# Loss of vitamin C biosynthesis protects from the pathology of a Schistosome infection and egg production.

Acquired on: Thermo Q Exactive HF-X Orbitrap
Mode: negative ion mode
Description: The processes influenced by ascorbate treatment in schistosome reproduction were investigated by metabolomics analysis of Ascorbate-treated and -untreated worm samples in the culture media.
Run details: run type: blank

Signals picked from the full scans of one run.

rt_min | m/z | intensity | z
11.57 | 101.024 | 1.3e6 | -
11.57 | 170.833 | 5.4e5 | -
11.57 | 127.040 | 7.3e4 | -
11.59 | 155.005 | 1.9e5 | -
11.59 | 176.895 | 1.2e5 | -
11.61 | 94.993 | 1.6e5 | -
11.61 | 255.241 | 9.2e4 | -
11.61 | 121.039 | 7.8e4 | -
11.61 | 141.048 | 7.8e4 | -
11.63 | 127.015 | 1.8e5 | -
11.65 | 119.059 | 1.8e5 | -
11.65 | 96.977 | 7.0e4 | -
11.67 | 216.854 | 1.1e5 | -
11.67 | 328.984 | 8.6e4 | -
11.69 | 168.836 | 3.3e5 | -
11.69 | 196.905 | 2.7e5 | -
11.69 | 147.030 | 1.9e5 | -
11.69 | 132.900 | 1.1e5 | -
11.69 | 99.009 | 1.1e5 | -
11.69 | 172.832 | 8.9e4 | -
11.71 | 192.911 | 9.0e5 | -
11.71 | 273.883 | 6.4e5 | -
11.71 | 164.980 | 5.2e5 | -
11.71 | 264.945 | 4.9e5 | -
11.71 | 135.895 | 2.8e5 | -
11.71 | 274.880 | 2.6e5 | -
11.71 | 140.986 | 8.3e4 | -
11.73 | 137.892 | 9.6e4 | -
11.75 | 165.015 | 3.0e5 | -
11.75 | 270.889 | 1.8e5 | -
11.75 | 119.060 | 7.1e4 | -
11.75 | 102.028 | 7.1e4 | -
11.77 | 117.929 | 8.9e5 | 1
11.77 | 99.926 | 1.7e5 | -
11.77 | 176.895 | 1.3e5 | -
11.77 | 294.831 | 8.3e4 | -
11.77 | 316.890 | 7.7e4 | -
11.77 | 283.175 | 7.0e4 | -
11.80 | 350.860 | 3.1e5 | -
11.80 | 491.163 | 2.1e5 | 1
11.82 | 274.888 | 7.8e4 | -
11.84 | 223.020 | 1.4e5 | -
11.86 | 165.058 | 4.1e5 | -
11.86 | 164.981 | 2.4e5 | -
11.86 | 94.993 | 2.3e5 | -
11.86 | 194.956 | 1.7e5 | -
11.86 | 155.037 | 7.8e4 | -
11.88 | 194.903 | 2.2e5 | -
11.90 | 173.009 | 1.3e5 | -
11.90 | 173.118 | 7.6e4 | -
11.92 | 154.966 | 8.1e4 | -
11.92 | 165.003 | 7.3e4 | -
11.92 | 165.027 | 7.3e4 | -
11.94 | 165.015 | 3.3e5 | -
11.94 | 110.025 | 1.0e5 | -
11.94 | 288.909 | 7.8e4 | -
11.94 | 302.948 | 7.0e4 | -
11.96 | 173.957 | 2.1e5 | 1
11.96 | 165.016 | 1.9e5 | -
11.96 | 262.955 | 1.6e5 | -
11.96 | 271.105 | 8.9e4 | -
11.98 | 210.932 | 3.3e5 | -
12.00 | 255.237 | 3.3e5 | -
12.00 | 165.023 | 3.2e5 | -
12.00 | 286.912 | 1.7e5 | -
12.02 | 154.947 | 4.9e5 | -
12.02 | 165.060 | 3.2e5 | -
12.02 | 255.310 | 1.3e5 | -
12.03 | 255.157 | 1.6e5 | -
12.03 | 283.176 | 9.5e4 | -
12.05 | 191.023 | 8.1e4 | -
12.07 | 115.921 | 2.2e5 | -
12.07 | 76.970 | 2.0e5 | -
12.07 | 98.967 | 1.3e5 | -
12.07 | 322.150 | 9.2e4 | -
12.09 | 145.065 | 1.9e5 | -
12.09 | 170.997 | 1.5e5 | -
12.09 | 165.067 | 9.1e4 | -
12.11 | 313.186 | 9.9e5 | 1
12.11 | 227.101 | 8.4e5 | -
12.11 | 94.993 | 2.4e5 | -
12.11 | 319.063 | 2.3e5 | -
12.11 | 100.004 | 7.4e4 | -
12.13 | 194.900 | 1.9e5 | -
12.13 | 116.925 | 1.3e5 | -
12.13 | 255.225 | 1.3e5 | -
12.13 | 151.061 | 7.4e4 | -
12.13 | 209.998 | 7.0e4 | -
12.15 | 237.092 | 3.1e5 | -
12.15 | 243.075 | 1.5e5 | -
12.15 | 185.091 | 1.4e5 | -
12.15 | 147.030 | 1.4e5 | -
12.15 | 84.991 | 9.0e4 | -
12.15 | 155.038 | 7.7e4 | -
12.15 | 233.155 | 7.6e4 | -
12.15 | 141.048 | 7.5e4 | -
12.17 | 136.892 | 1.6e6 | -
12.17 | 101.024 | 1.2e6 | -
12.17 | 74.025 | 5.1e5 | -
12.17 | 99.926 | 3.1e5 | -
